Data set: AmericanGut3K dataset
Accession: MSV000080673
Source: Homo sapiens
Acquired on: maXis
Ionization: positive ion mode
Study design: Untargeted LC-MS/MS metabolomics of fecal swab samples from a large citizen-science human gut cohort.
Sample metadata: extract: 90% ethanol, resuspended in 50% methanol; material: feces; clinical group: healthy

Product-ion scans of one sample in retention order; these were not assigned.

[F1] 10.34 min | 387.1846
(133.094, 216), (188.020, 187), (281.142, 144), (295.191, 180), (304.980, 151), (319.905, 151), (339.797, 158), (368.389, 201), (385.257, 999)

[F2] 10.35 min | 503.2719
(250.802, 345), (279.326, 629), (285.126, 234), (311.289, 222), (319.141, 333), (341.259, 271), (358.190, 284), (365.129, 210), (415.335, 308), (437.191, 210), (446.276, 370), (455.317, 284), (457.284, 789), (501.343, 999)

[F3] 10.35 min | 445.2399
(117.955, 55), (153.166, 53), (186.122, 45), (263.198, 51), (285.146, 71), (353.166, 49), (399.245, 39), (404.979, 37), (441.127, 51), (442.459, 65), (443.302, 163), (443.337, 165), (445.241, 999)

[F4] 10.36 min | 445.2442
(128.966, 252), (177.114, 181), (187.025, 205), (194.120, 252), (360.688, 220), (371.329, 134), (379.298, 228), (391.212, 157), (399.231, 181), (403.212, 173), (443.292, 999), (443.334, 283)

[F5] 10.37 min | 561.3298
(182.155, 52), (197.152, 46), (282.284, 75), (330.853, 56), (401.902, 51), (457.271, 123), (515.316, 89), (559.249, 54), (559.318, 108), (559.381, 999), (559.515, 153), (561.327, 994)

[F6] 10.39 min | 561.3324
(117.088, 53), (173.117, 55), (175.037, 80), (226.948, 50), (281.300, 57), (282.279, 44), (310.307, 101), (337.182, 82), (457.262, 50), (473.262, 36), (476.394, 38), (499.395, 44), (504.289, 38), (516.325, 36), (534.975, 53), (544.982, 44), (553.723, 53), (556.770, 42), (558.373, 61), (558.478, 50), (558.516, 36), (558.624, 53), (559.240, 61), (559.327, 52), (559.382, 840), (559.517, 395), (559.793, 40), (561.328, 999)

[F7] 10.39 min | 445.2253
(165.012, 258), (205.127, 236), (243.057, 344), (261.188, 204), (319.298, 236), (333.063, 258), (341.191, 215), (372.262, 236), (399.239, 483), (442.250, 236), (442.412, 279), (442.470, 322), (443.294, 999), (443.335, 612)

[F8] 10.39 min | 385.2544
(121.100, 171), (233.952, 216), (247.241, 261), (283.154, 144), (338.340, 207), (339.327, 252), (341.198, 513), (342.191, 279), (383.235, 180), (383.271, 324), (383.323, 333), (383.441, 234), (385.258, 999)

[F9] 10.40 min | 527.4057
(161.058, 164), (162.060, 142), (173.078, 70), (190.900, 142), (213.081, 73), (227.190, 95), (311.287, 66), (357.082, 98), (410.935, 95), (411.296, 79), (465.250, 123), (505.305, 57), (524.325, 95), (524.933, 63), (525.272, 152), (525.307, 180), (525.369, 66), (525.431, 136), (525.503, 54), (525.528, 70), (527.405, 999)

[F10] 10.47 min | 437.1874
(80.946, 43), (98.983, 999), (116.995, 74), (239.154, 60)

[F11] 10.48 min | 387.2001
(155.807, 50), (181.065, 48), (247.170, 53), (252.933, 50), (319.176, 85), (341.193, 199), (341.975, 50), (351.215, 62), (385.160, 89), (385.224, 48), (385.252, 222), (385.315, 37), (387.198, 999)

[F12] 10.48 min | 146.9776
(119.975, 51), (121.958, 112), (123.963, 999), (125.990, 43), (132.964, 61), (133.957, 316), (146.975, 235)

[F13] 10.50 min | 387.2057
(169.079, 182), (245.902, 204), (247.150, 166), (275.072, 129), (304.979, 129), (339.988, 129), (341.200, 764), (385.257, 999), (385.297, 144)

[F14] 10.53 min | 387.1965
(123.118, 97), (283.152, 103), (315.882, 52), (385.256, 341), (385.288, 120), (387.201, 999)
